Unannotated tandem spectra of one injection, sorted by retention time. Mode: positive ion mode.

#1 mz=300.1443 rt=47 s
**strong [20-100%]** 282.1661 283.1261
**medium [5-20%]** 105.9864 142.1520 147.1850 152.1439 153.0744 156.1753 183.0448 197.8726 225.8574 240.1866 241.8365 253.7889 256.1085 258.2563 272.1536 281.1342

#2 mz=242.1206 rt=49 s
**strong [20-100%]** 182.0874 200.0115 200.9847 224.2024
**medium [5-20%]** 86.0441 114.1279 147.1687 152.1099 165.9890 173.2095 185.2113 195.1781 197.1443 212.1828 225.2023
**weak [0-5%]** 100.0422 141.0163 214.0508

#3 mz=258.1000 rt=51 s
**strong [20-100%]** 99.0068 240.2509 241.0450
**medium [5-20%]** 107.0949 152.9225 158.1276 171.1232 178.8326 182.1812 184.7783 186.1080 198.2539 200.0300 213.1639 214.0879 215.0468 222.9431 228.1068

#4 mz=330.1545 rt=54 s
**strong [20-100%]** 185.9369 207.0317 313.0712
**medium [5-20%]** 144.9330 253.0163 269.1446 270.0951 272.1295 284.2066 295.1426 312.2303
**weak [0-5%]** 124.0728 186.8460 213.2154 258.1795 266.9178 277.2062 311.2706

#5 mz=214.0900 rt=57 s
**strong [20-100%]** 153.1809 196.2265 197.2394
**medium [5-20%]** 59.0902 101.0757 111.0968 154.1928 155.0800 157.0130 161.1891 168.1214 171.9452

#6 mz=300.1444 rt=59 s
**strong [20-100%]** 167.9293 282.0625 283.1011
**medium [5-20%]** 88.1174 97.0276 123.1348 151.1213 163.9624 172.1230 186.1043 189.1489 240.1768 241.0513 242.9205 244.1557 265.1120 272.1293 290.1308

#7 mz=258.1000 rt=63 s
**strong [20-100%]** 99.0004 216.9770 240.2281 241.0276
**medium [5-20%]** 116.0407 121.0275 136.9785 148.9446 153.0923 159.1624 180.1039 198.1898 199.1084 213.0840 222.2084 226.0208 226.9974 229.2798

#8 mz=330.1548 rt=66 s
**strong [20-100%]** 185.9598 207.0846 313.0886
**medium [5-20%]** 145.0743 244.9859 271.0892 272.2077 311.1651 312.0746
**weak [0-5%]** 137.0314 182.0338 253.0818 258.0213 259.1517 270.0862 295.0928 296.2390 303.0014

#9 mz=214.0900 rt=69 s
**strong [20-100%]** 88.1150 110.0282 146.0144 157.9686 168.0467 197.0506
**medium [5-20%]** 86.0118 113.9494 129.9698 150.8815 156.0489 157.0540 161.0377 172.2178 185.1503 186.0395
**weak [0-5%]** 115.1238 153.1781

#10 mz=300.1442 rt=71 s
**strong [20-100%]** 105.9646 242.2736 254.2604 255.1953 282.3038 283.2393
**medium [5-20%]** 90.0248 93.0973 110.0691 123.0301 138.9680 197.9864 199.1730 213.0071 240.9405 264.2018 270.2263 280.0426

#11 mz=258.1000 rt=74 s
**strong [20-100%]** 98.9957 240.0666 241.0889
**medium [5-20%]** 171.1550 186.1729 198.0670 213.2011 216.1900 216.9190 226.1843 230.1904
**weak [0-5%]** 72.0796 106.0270 135.0858 142.9953 150.1339 211.9291 214.0109

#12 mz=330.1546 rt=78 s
**strong [20-100%]** 185.9553 207.0736 272.1362 313.0744
**medium [5-20%]** 145.0724 210.0650 258.0231 269.2794 283.9372 312.2364
**weak [0-5%]** 124.0656 165.0813 187.0459 266.9815 268.2031 271.1255 288.0988 298.2375

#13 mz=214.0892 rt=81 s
**strong [20-100%]** 171.9754 197.1021
**medium [5-20%]** 101.9538 153.9089 168.0795 180.1827 181.0247 186.1026
**weak [0-5%]** 96.0110 130.0383 152.9197 157.0554

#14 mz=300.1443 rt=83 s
**strong [20-100%]** 258.1579 282.1068 283.1949
**medium [5-20%]** 72.0941 152.8795 165.1677 166.0792 168.0863 184.9253 199.9668 210.0940 226.1858 228.2064 237.1159 241.0793 251.2318 257.0681 268.0499

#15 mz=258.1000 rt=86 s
**strong [20-100%]** 99.0733 216.9213 240.2661 241.1737
**medium [5-20%]** 122.0775 128.1636 131.9511 147.1822 155.0817 167.0176 182.8941 186.0832 198.1989 204.1069 234.8439 239.2458
**weak [0-5%]** 161.1367 170.2020

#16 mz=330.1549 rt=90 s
**strong [20-100%]** 185.9360 207.0678 313.1586
**medium [5-20%]** 251.9811 253.0677 253.9320 256.1120 258.0682 270.1439 272.1448 288.3386 312.1427
**weak [0-5%]** 144.9877 169.0396 268.2873 271.2983 285.1293 298.0894

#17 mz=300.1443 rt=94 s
**strong [20-100%]** 282.0923 283.0868
**medium [5-20%]** 116.0954 122.8449 165.2054 168.1976 227.2639 264.3055 265.2656
**weak [0-5%]** 112.1028 151.9686 176.9989 183.2370 205.1329 208.1999 211.9141 215.0120 232.1646

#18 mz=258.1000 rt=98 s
**strong [20-100%]** 98.9794 240.1749 241.1080
**medium [5-20%]** 137.0993 214.1658 215.0590 216.2213 216.9673 223.1360 239.1668
**weak [0-5%]** 97.9908 110.0288 128.1538 137.9701 143.9855 158.1071 183.0186 212.2622

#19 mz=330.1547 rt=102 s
**strong [20-100%]** 207.0767
**medium [5-20%]** 145.0319 185.9523 258.1679 271.1561 272.1337 295.1491 309.3298 312.2243 313.2766
**weak [0-5%]** 135.8328 187.1287 198.1319 206.1481 213.1417 256.2867 259.1998 274.2816

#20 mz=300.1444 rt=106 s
**strong [20-100%]** 283.1441
**medium [5-20%]** 90.0890 98.9624 114.1012 121.1119 166.1652 168.0891 194.1385 197.1988 214.0170 223.2597 227.2509 240.1806 241.0664 249.2574 254.0025 272.3231 279.2929

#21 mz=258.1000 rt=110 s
**strong [20-100%]** 99.0494 197.9129 240.1138 241.2049
**medium [5-20%]** 146.1658 148.0379 163.1718 163.8400 168.8640 173.8168 197.1541 198.9918 212.9734 216.8618 221.2268 222.2485 225.9456 229.9854

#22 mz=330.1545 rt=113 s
**strong [20-100%]** 186.0794 207.0258 312.1115 313.1754
**medium [5-20%]** 145.0150 169.1043 206.2624 211.0241 244.9957 258.0266 268.0552 271.2034 272.2054 284.2401 295.0501
**weak [0-5%]** 188.0557 255.2533 266.9846

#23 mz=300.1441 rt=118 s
**strong [20-100%]** 239.9851 255.0817 282.1011 283.1409
**medium [5-20%]** 145.0238 158.9607 161.0060 164.8221 199.2241 202.0564 206.1961 208.1014 218.9952 225.0988 238.2147 241.1543 258.2043 291.2483

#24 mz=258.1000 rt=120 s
**strong [20-100%]** 98.9509 216.8475 241.1193
**medium [5-20%]** 126.1592 179.9754 184.2314 186.8651 200.2079 218.0719 222.1419 223.1497 230.2568
**weak [0-5%]** 126.9342 133.0073 142.1862 153.1912 159.0688 198.2315

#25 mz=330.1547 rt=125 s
**strong [20-100%]** 186.0647 207.0265 313.1624
**medium [5-20%]** 145.0464 213.2182 251.8004 266.9906 268.2118 272.1083 289.0771 312.2431
**weak [0-5%]** 176.0076 214.1537 254.0302 255.0894 256.2046 271.2014 294.9201

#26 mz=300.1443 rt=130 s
**strong [20-100%]** 265.2155 282.3127 283.1712
**medium [5-20%]** 113.9788 144.1166 170.8047 176.8700 193.1036 212.9653 219.1898 226.2873 239.0032 240.1864 254.0930 258.2583 259.2239 272.0420
**weak [0-5%]** 168.0782

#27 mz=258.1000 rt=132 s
**strong [20-100%]** 98.9567 196.1074 240.0363 241.1624
**medium [5-20%]** 127.8843 144.0140 168.0321 169.2039 186.0786 187.0660 199.1720 200.2275 212.0253 215.2045 216.8764 226.1069 227.0249
**weak [0-5%]** 121.9900

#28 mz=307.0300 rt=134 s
**strong [20-100%]** 127.0155 181.0262 307.0345
**medium [5-20%]** 151.0157
**weak [0-5%]** 164.9210 179.0470 195.0419

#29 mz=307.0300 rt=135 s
**strong [20-100%]** 126.9608 180.9996 289.0988
**medium [5-20%]** 195.1409
**weak [0-5%]** 150.8855 290.0934

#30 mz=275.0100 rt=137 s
**strong [20-100%]** 112.8940 257.0712
**medium [5-20%]** 109.0553 163.0538 211.0168 215.1512 229.0064 229.7676 233.0507 239.1472 243.0334 247.1355 258.0549
**weak [0-5%]** 83.0826 177.0618 217.1236 231.0995 240.0742

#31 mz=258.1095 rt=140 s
**strong [20-100%]** 104.1068 258.1121
**medium [5-20%]** 124.9997 184.0732

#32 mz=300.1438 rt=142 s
**strong [20-100%]** 282.2870 283.2169
**medium [5-20%]** 168.1308 227.1151 239.2032 242.1757 254.1132 255.1486 256.0231 257.1399 264.2094 268.3240 272.1923
**weak [0-5%]** 133.1045 147.0982 199.0761 223.1851 240.1035

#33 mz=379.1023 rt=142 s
**strong [20-100%]** 92.8757 123.1183 195.0034 195.0417 206.8191 263.2913 298.1397 321.0508 347.1258 360.1147 361.1443
**medium [5-20%]** 115.9389 120.9648 144.0137 324.7108

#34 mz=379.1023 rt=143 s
**strong [20-100%]** 320.9808 346.9821 361.2559
**medium [5-20%]** 193.1198 195.0417 272.2260 319.2870 329.2120 332.9297 343.2190 362.2766
**weak [0-5%]** 196.1981 254.0954 260.0204 287.1104 304.1607 315.2083 360.2943

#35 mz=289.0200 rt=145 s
**strong [20-100%]** 83.1152 126.9664 164.9511 176.9852 271.1795
**medium [5-20%]** 163.2133 166.0146 168.0977 189.0373 194.9912 217.0929 229.1020 243.2499 257.1103 258.9981 270.1574 272.2056
**weak [0-5%]** 112.9563

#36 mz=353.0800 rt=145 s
**strong [20-100%]** 127.0154 227.0680
**medium [5-20%]** 179.0469 197.0573
**weak [0-5%]** 101.0594

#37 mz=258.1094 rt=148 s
**strong [20-100%]** 104.1068 258.1129
**medium [5-20%]** 184.0732
**weak [0-5%]** 124.9997

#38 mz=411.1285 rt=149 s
**strong [20-100%]** 127.0153 227.0680
**medium [5-20%]** 197.0583 227.1993 353.0781 401.4015
**weak [0-5%]** 226.1064 253.0484 256.9322 385.6676

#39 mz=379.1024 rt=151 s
**strong [20-100%]** 320.9595
**medium [5-20%]** 361.0993
**weak [0-5%]** 319.0922 343.1641

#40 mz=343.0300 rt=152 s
**strong [20-100%]** 240.1510 243.2025 255.0414 282.2720 283.1570 325.2578
**medium [5-20%]** 183.1443 213.1729 231.1233 267.1362 280.1390 284.1960 285.3140 297.2837 301.0055 307.1322 311.2683 329.2752

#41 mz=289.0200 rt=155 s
**strong [20-100%]** 83.0986 165.0056 166.0997 167.9676 177.0690 229.0783 257.0902 271.0916
**medium [5-20%]** 89.0948 126.9364 133.1547 147.1456 159.0214 163.0097 207.0428 229.9561 259.0604 272.1254

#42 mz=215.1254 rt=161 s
**strong [20-100%]** 183.1867 187.1582 196.2470 197.2173 198.2290
**medium [5-20%]** 90.9905 98.8677 111.0749 132.9436 141.0043 142.9326 152.9619 154.2028 155.1910 159.0815 173.0629 181.0313 185.0775

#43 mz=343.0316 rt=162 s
**strong [20-100%]** 138.8189 181.0190 211.1718 255.0537 261.0868 268.1807 282.2860 283.1265 301.0359 306.8608 311.1283 325.1323 326.3860
**medium [5-20%]** 182.8617 195.0435 197.1544 202.9221 227.0720

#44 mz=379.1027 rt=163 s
**strong [20-100%]** 321.0208 361.2987
**medium [5-20%]** 297.0648 319.3947 347.2157
**weak [0-5%]** 151.0828 165.0352 193.0098 207.0864 277.1179 283.2373 287.1595 290.7537 306.1865 333.0687 337.0865 346.1928 360.6779

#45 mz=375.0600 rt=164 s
**strong [20-100%]** 292.9781 343.1079
**medium [5-20%]** 307.1200 357.2245
**weak [0-5%]** 317.2354 331.1644 356.3755

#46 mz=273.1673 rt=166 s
**strong [20-100%]** 191.1446 198.1720 201.1520 205.1107 227.2362 241.0138 255.1815
**medium [5-20%]** 107.1473 123.1234 141.0104 147.0873 149.9292 155.1292 183.0982 189.1129 193.1242 198.9455 209.2412

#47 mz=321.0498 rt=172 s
**strong [20-100%]** 195.0417 321.0496
**medium [5-20%]** 127.0154 165.0312 182.1176
**weak [0-5%]** 112.9997 179.0469 209.0569

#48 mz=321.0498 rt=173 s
**strong [20-100%]** 126.8985 195.0147 303.1635
**medium [5-20%]** 147.0409 159.0168 164.8722 182.1414 183.1671 277.1222
**weak [0-5%]** 177.1276 179.0373 195.9411 209.0108 232.9444 275.0570 279.2513 284.9522 304.2350

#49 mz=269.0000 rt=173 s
**strong [20-100%]** 104.9920 128.9534 186.9118 186.9950 221.1072
**medium [5-20%]** 164.9292 166.1036 181.0838 210.9300 251.1251 251.2004 252.1950
**weak [0-5%]** 119.1104 141.8298 148.9562 194.1138 205.0934 210.1858

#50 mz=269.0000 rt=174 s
**strong [20-100%]** 187.0346 233.2040 237.1928 251.1422
**medium [5-20%]** 137.0884 165.1187 169.0468 181.0803 205.2135 207.1680 209.1494 210.2642 210.9972 221.0840 223.1745 227.2230 241.1379 252.1817

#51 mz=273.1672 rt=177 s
**strong [20-100%]** 133.0539 197.9543 227.2409 255.1215
**medium [5-20%]** 111.0620 123.0310 125.9082 134.1042 160.9375 173.0170 196.0055 204.9855 213.1107 215.0995 229.1684 231.1306 241.1491 256.0637

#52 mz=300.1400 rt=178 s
**strong [20-100%]** 241.1387 282.1714 283.1005
**medium [5-20%]** 168.0381 200.1326 209.1486 212.1958 238.2979 240.1878 242.1619 259.2071 277.2330 281.1880
**weak [0-5%]** 88.1115 98.1038 170.1101 254.0552 255.2278

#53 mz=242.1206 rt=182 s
**strong [20-100%]** 167.1122 182.1403 196.1049 200.1825 201.1868 224.0716 225.1611
**medium [5-20%]** 111.0836 128.1587 137.0648 141.1675 158.1020 166.0360 183.0440 203.9776 206.2023 210.0699 214.2563

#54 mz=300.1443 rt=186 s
**strong [20-100%]** 283.2187
**medium [5-20%]** 144.1784 157.0924 168.1218 198.1774 232.0967 240.2948 241.2195 254.3102 263.8270 268.2019 272.2481
**weak [0-5%]** 97.1207 214.1800 243.2610 263.0998 269.1381 285.0637

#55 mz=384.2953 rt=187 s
**strong [20-100%]** 366.4185 367.2779
**weak [0-5%]** 223.1853

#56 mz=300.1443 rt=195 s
**strong [20-100%]** 99.0447 165.1097 241.1503 254.1838 267.8991 282.3536 283.1385
**medium [5-20%]** 197.1834 229.8829 232.2838 240.0021 255.1402 265.0789
**weak [0-5%]** 111.0859 168.0227 181.1155 198.1514 200.0903

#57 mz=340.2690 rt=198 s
**strong [20-100%]** 161.0937 281.1217 322.1584 323.1544
**medium [5-20%]** 85.0111 137.0209 179.1075 296.3097 304.1038
**weak [0-5%]** 156.9940 228.2106 255.1066 280.0742 294.2683 297.9433 308.1487 309.0074 324.0037

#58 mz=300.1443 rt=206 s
**strong [20-100%]** 123.0886 264.0500 282.2362 283.1416
**medium [5-20%]** 123.9311 133.1304 164.8062 167.9611 169.0920 192.9605 197.1873 204.1042 207.2199 240.2320 254.1753 255.2188 268.1309 284.2950

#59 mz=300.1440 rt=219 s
**strong [20-100%]** 199.1865 239.8850 282.2945 283.2073
**medium [5-20%]** 105.9520 116.0130 153.0985 156.0882 165.1069 168.1103 188.1013 223.2727 241.1210 256.1368 258.0312 265.1567 271.8608 284.0104

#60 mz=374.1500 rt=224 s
**strong [20-100%]** 176.0821
**medium [5-20%]** 148.0507 177.0857

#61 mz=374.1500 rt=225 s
**strong [20-100%]** 176.0080 177.0548
**medium [5-20%]** 148.0118 338.1755 356.2174
**weak [0-5%]** 178.0946 355.2065 357.2335

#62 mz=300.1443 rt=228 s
**strong [20-100%]** 242.0688 282.1991 283.1488
**medium [5-20%]** 106.0933 136.1448 153.0998 155.1130 156.0421 168.2143 208.0664 229.0137 241.0224 253.8182 257.1642 258.9857 264.1947 265.1944 272.1282

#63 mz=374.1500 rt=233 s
**strong [20-100%]** 176.0819 374.1552
**weak [0-5%]** 148.0501 177.0860

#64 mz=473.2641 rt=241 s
**strong [20-100%]** 371.1858 437.2737 455.2749
**medium [5-20%]** 219.1280 253.2264 283.1078 341.3006 353.2793 357.1178 359.2069 375.1750 385.1962 399.0583 413.4873 414.9848 441.2484 454.2231 456.3215

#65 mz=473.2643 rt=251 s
**strong [20-100%]** 371.1187 415.1505 437.1073 455.1680 456.2430
**medium [5-20%]** 137.0500 267.1129 283.1073 353.0417 372.1814 375.0260 412.7587 417.0638 429.2019 431.6749
**weak [0-5%]** 229.0191 271.0354 377.2875

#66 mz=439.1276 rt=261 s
**strong [20-100%]** 194.9591 313.0688 382.9926
**medium [5-20%]** 283.0504
**weak [0-5%]** 164.9504 178.9931

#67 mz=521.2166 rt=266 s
**strong [20-100%]** 216.0090 264.2923 347.3098 395.2043 502.4434 503.3887 504.2934
**medium [5-20%]** 345.1330 357.1441 361.1294 393.0747 410.3266 413.7622 423.1559 476.1034 485.1801 489.4424 501.2268

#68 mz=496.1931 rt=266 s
**strong [20-100%]** 195.0417 196.0450 197.0462 314.1234 370.1858 371.1881 440.1315 441.1332 496.1944
**medium [5-20%]** 127.0155 179.0467 181.0261 182.0294 284.1122 313.1197 315.1255 369.1824 439.1278

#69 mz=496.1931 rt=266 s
**strong [20-100%]** 439.1401 440.1223 441.0736
**medium [5-20%]** 370.1679 371.1609
**weak [0-5%]** 194.9835 369.1729

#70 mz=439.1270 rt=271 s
**strong [20-100%]** 194.9775 313.1151 383.0261
**medium [5-20%]** 283.1642
**weak [0-5%]** 165.0474 178.9447 245.1155 259.1245 409.1090 421.2423

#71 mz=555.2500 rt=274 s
**strong [20-100%]** 495.1119 496.1635 497.1482
**weak [0-5%]** 457.0844 537.4186 538.3553

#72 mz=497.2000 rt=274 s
**strong [20-100%]** 195.0415 196.0449 197.0460 370.1854 371.1878 440.1312 441.1328 497.1964
**medium [5-20%]** 127.0153 165.0308 179.0465 181.0259 284.1122 313.1196 314.1234 315.1250 369.1824 439.1268

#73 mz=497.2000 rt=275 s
**strong [20-100%]** 439.1486 440.1019 441.0618
**medium [5-20%]** 370.1298 371.1281
**weak [0-5%]** 194.9939 196.0109 369.1241

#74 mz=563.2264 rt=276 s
**strong [20-100%]** 195.0417 369.1825 439.1277 495.1906
**medium [5-20%]** 104.1067 313.1199 503.2742
**weak [0-5%]** 181.0263 464.7998 504.2777

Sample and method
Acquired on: LTQ Velos ETD
Method: LC-MS/MS lipidomics, positive mode
Run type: pooled QC
Study: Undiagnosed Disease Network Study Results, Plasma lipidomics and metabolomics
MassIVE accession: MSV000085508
